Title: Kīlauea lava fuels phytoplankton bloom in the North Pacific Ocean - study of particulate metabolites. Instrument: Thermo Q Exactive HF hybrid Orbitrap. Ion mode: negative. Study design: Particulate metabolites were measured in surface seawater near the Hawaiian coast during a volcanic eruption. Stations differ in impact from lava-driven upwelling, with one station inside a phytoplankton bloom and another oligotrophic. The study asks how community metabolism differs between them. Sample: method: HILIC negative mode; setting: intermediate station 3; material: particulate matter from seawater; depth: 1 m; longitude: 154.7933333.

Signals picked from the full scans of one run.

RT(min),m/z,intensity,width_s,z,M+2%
8.38,339.086,1.5e5,5,-,-
8.38,323.074,1.5e5,9,-,-
8.38,96.984,1.2e5,15,-,-
8.38,227.793,1.2e5,23,-,-
8.38,151.039,1.0e5,8,-,-
8.38,190.021,8.8e4,12,-,-
8.38,109.005,7.9e4,5,-,-
8.38,212.017,6.5e4,8,-,-
8.38,233.924,6.5e4,11,-,-
8.38,137.940,5.1e4,5,-,-
8.40,60.870,3.3e5,7,-,-
8.40,172.023,2.8e5,14,-,-
8.40,215.129,1.6e5,10,-,-
8.40,411.090,1.2e5,18,-,-
8.41,160.097,3.4e5,16,-,-
8.41,164.035,2.2e5,14,-,-
8.41,101.023,1.8e5,16,-,-
8.41,205.999,1.4e5,11,-,-
8.41,129.055,6.1e4,17,-,-
8.43,174.954,2.4e5,24,-,-
8.43,165.019,8.6e4,22,-,-
8.43,343.064,6.1e4,11,-,-
8.43,214.833,5.8e4,15,-,-
8.44,173.957,3.6e5,49,-,-
8.44,237.872,7.4e4,5,-,-
8.44,115.039,7.2e4,41,-,-
8.44,188.092,7.1e4,5,-,-
8.46,108.995,1.0e5,6,-,-
8.46,201.113,8.9e4,12,-,-
8.46,60.978,8.1e4,5,-,-
8.46,129.091,7.5e4,15,-,-
8.46,95.975,6.9e4,7,-,-
8.47,106.980,2.1e5,11,-,-
8.47,103.998,9.2e4,19,-,-
8.47,336.328,7.9e4,11,-,-
8.47,243.062,6.5e4,6,-,-
8.47,428.838,5.8e4,6,-,-
8.49,60.974,1.2e5,15,-,-
8.50,283.130,1.1e5,14,-,-
8.53,61.004,1.2e5,6,-,-
8.56,93.033,2.8e5,24,-,-
8.56,214.080,2.3e5,15,-,-
8.56,72.992,1.1e5,8,-,-
8.56,256.784,9.0e4,10,-,-
8.56,212.872,6.9e4,5,-,-
8.56,300.009,6.4e4,10,-,-
8.58,258.783,1.2e5,15,-,-
8.59,61.010,1.2e5,9,-,-
8.59,333.860,8.1e4,5,-,-
8.59,184.007,7.1e4,7,-,-
8.62,214.080,2.6e5,49,-,-
8.64,60.957,2.1e5,24,-,-
8.64,393.913,1.1e5,35,-,-
8.64,116.071,8.1e4,8,-,-
8.65,92.049,9.6e4,15,-,-
8.67,307.678,1.2e5,19,-,-
8.67,242.104,9.5e4,9,-,-
8.68,205.901,2.4e5,14,-,-
8.68,61.027,1.6e5,17,-,-
8.68,362.651,1.0e5,5,-,-
8.68,216.898,8.4e4,11,-,-
8.68,211.282,6.6e4,14,-,-
8.70,394.818,3.2e5,15,-,-
8.70,60.980,1.0e5,7,-,-
8.70,370.648,9.0e4,11,-,-
8.71,223.894,3.7e5,18,-,-
8.71,179.844,2.8e5,43,-,-
8.71,255.882,2.8e5,55,-,-
8.71,227.791,1.5e5,12,-,-
8.71,368.648,1.4e5,10,-,-
8.71,203.903,1.3e5,23,-,-
8.71,436.834,7.8e4,8,-,-
8.71,384.710,7.8e4,6,-,-
8.71,79.098,7.8e4,5,-,-
8.71,235.930,7.6e4,7,-,-
8.71,179.021,6.2e4,9,-,-
8.73,214.081,2.2e5,10,-,-
8.73,218.896,1.9e5,14,-,-
8.73,366.648,1.5e5,17,-,-
8.73,140.071,9.3e4,7,-,-
8.75,124.121,1.3e5,23,-,-
8.75,302.786,6.6e4,6,-,-
8.76,219.898,3.0e5,39,-,-
8.76,107.035,2.3e5,6,-,-
8.76,60.967,1.8e5,10,-,-
8.81,151.025,2.4e5,8,-,-
8.81,304.681,1.3e5,51,-,-
8.81,489.805,1.2e5,9,-,-
8.81,364.649,1.1e5,18,-,-
8.82,272.825,8.9e4,10,-,-
8.84,175.871,2.4e5,25,-,-
8.85,176.849,1.5e5,34,-,-
8.85,88.003,1.4e5,22,-,-
8.85,60.979,1.2e5,16,-,-
8.85,331.861,1.1e5,27,-,-
8.85,220.894,1.1e5,15,-,-
8.85,357.860,1.1e5,7,-,-
8.88,374.869,3.9e5,26,-,-
8.90,268.732,2.2e5,33,-,-
8.90,375.870,1.8e5,20,-,-
